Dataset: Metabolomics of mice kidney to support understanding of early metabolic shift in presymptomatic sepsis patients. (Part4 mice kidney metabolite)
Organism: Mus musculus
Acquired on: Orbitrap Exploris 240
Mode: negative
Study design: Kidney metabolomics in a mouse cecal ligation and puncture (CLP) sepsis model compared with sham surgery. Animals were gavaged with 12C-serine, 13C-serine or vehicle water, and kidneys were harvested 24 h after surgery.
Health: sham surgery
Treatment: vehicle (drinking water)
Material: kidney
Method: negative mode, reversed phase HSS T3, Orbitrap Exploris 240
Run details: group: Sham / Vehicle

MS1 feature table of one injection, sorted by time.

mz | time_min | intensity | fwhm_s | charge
223.901 | 12.03 | 1.3e5 | 8 | -
356.130 | 12.06 | 1.1e5 | 5 | 1
606.039 | 12.20 | 8.3e4 | 6 | -
596.010 | 12.20 | 7.8e4 | 5 | -
462.878 | 12.21 | 8.0e4 | 53 | -
199.851 | 12.28 | 1.6e5 | 3 | -
223.901 | 12.28 | 1.2e5 | 16 | -
229.862 | 12.28 | 8.8e4 | 17 | -
198.864 | 12.28 | 6.0e4 | 9 | -
119.908 | 12.39 | 3.5e5 | 5 | -
456.132 | 12.41 | 7.5e4 | 6 | -
464.164 | 12.42 | 1.6e5 | 6 | 1
454.135 | 12.42 | 1.0e5 | 7 | -
474.192 | 12.43 | 1.1e5 | 7 | -
225.799 | 12.44 | 1.4e5 | 5 | -
223.901 | 12.55 | 1.1e5 | 14 | -
175.962 | 12.56 | 6.8e4 | 11 | -
462.878 | 12.67 | 7.0e4 | 28 | -
175.962 | 12.68 | 6.2e4 | 14 | -
115.921 | 12.76 | 3.2e5 | 12 | -
119.908 | 12.77 | 4.3e5 | 14 | -
219.951 | 12.90 | 1.4e5 | 103 | -
119.908 | 12.92 | 4.1e5 | 20 | -
115.921 | 12.92 | 3.4e5 | 13 | -
201.859 | 12.94 | 1.0e5 | 11 | -
546.195 | 13.00 | 6.1e4 | 7 | -
490.112 | 13.01 | 1.3e5 | 7 | -
766.053 | 13.01 | 1.0e5 | 5 | -
492.109 | 13.01 | 1.0e5 | 7 | -
429.267 | 13.01 | 9.4e4 | 5 | -
477.141 | 13.02 | 2.4e5 | 6 | 1
487.170 | 13.02 | 1.3e5 | 7 | 1
536.166 | 13.02 | 1.0e5 | 7 | 1
526.137 | 13.02 | 7.1e4 | 7 | -
115.921 | 13.03 | 2.8e5 | 10 | -
474.192 | 13.03 | 2.3e5 | 7 | 1
486.193 | 13.03 | 8.0e4 | 5 | -
532.151 | 13.03 | 7.4e4 | 7 | -
542.180 | 13.03 | 7.2e4 | 7 | -
458.128 | 13.03 | 7.1e4 | 7 | -
223.902 | 13.15 | 1.4e5 | 52 | -
175.962 | 13.15 | 6.3e4 | 23 | -
462.878 | 13.21 | 7.6e4 | 12 | -
219.951 | 13.29 | 1.1e5 | 12 | -
159.869 | 13.36 | 6.3e4 | 19 | -
219.951 | 13.43 | 1.1e5 | 3 | -
115.921 | 13.44 | 3.9e5 | 22 | -
223.901 | 13.45 | 1.2e5 | 5 | -
212.921 | 13.52 | 6.0e4 | 12 | -
219.951 | 13.57 | 1.2e5 | 10 | -
115.921 | 13.60 | 3.8e5 | 11 | -
198.864 | 13.60 | 6.3e4 | 19 | -
223.902 | 13.61 | 1.1e5 | 9 | -
223.901 | 13.67 | 1.3e5 | 11 | -
462.878 | 13.70 | 6.5e4 | 38 | -
223.902 | 13.76 | 1.1e5 | 12 | -
219.951 | 13.78 | 1.1e5 | 12 | -
102.949 | 13.88 | 2.9e5 | 286 | -
115.921 | 13.93 | 3.7e5 | 15 | -
223.902 | 14.06 | 1.3e5 | 14 | -
462.878 | 14.06 | 6.8e4 | 11 | -
175.962 | 14.06 | 5.9e4 | 32 | -
116.929 | 14.11 | 3.9e5 | 65 | -
175.961 | 14.19 | 6.2e4 | 18 | -
223.902 | 14.21 | 1.2e5 | 14 | -
119.908 | 14.27 | 5.0e5 | 20 | -
115.921 | 14.27 | 4.7e5 | 28 | -
402.163 | 14.43 | 2.7e5 | 13 | 1
426.172 | 14.43 | 1.3e5 | 15 | -
410.198 | 14.43 | 8.2e4 | 14 | -
428.187 | 14.43 | 8.0e4 | 12 | -
475.195 | 14.44 | 8.1e4 | 11 | -
440.155 | 14.45 | 7.0e4 | 9 | -
383.189 | 14.46 | 3.3e5 | 11 | 1
450.184 | 14.46 | 1.2e5 | 14 | -
456.132 | 14.46 | 9.0e4 | 14 | 1
466.161 | 14.46 | 6.7e4 | 15 | -
425.170 | 14.47 | 4.2e5 | 14 | -
413.195 | 14.47 | 4.1e5 | 13 | 1
115.921 | 14.47 | 3.5e5 | 11 | -
487.170 | 14.47 | 6.5e4 | 14 | -
464.164 | 14.48 | 2.2e5 | 14 | -
454.135 | 14.48 | 1.5e5 | 13 | -
444.106 | 14.48 | 8.9e4 | 13 | -
446.103 | 14.48 | 8.2e4 | 14 | -
470.198 | 14.48 | 7.8e4 | 11 | 1
474.192 | 14.49 | 3.1e5 | 13 | -
460.213 | 14.49 | 1.8e5 | 13 | -
473.191 | 14.49 | 6.2e4 | 12 | -
115.921 | 14.61 | 4.6e5 | 6 | -
116.929 | 14.61 | 3.5e5 | 31 | -
175.962 | 14.69 | 7.6e4 | 28 | -
115.921 | 14.78 | 4.5e5 | 11 | -
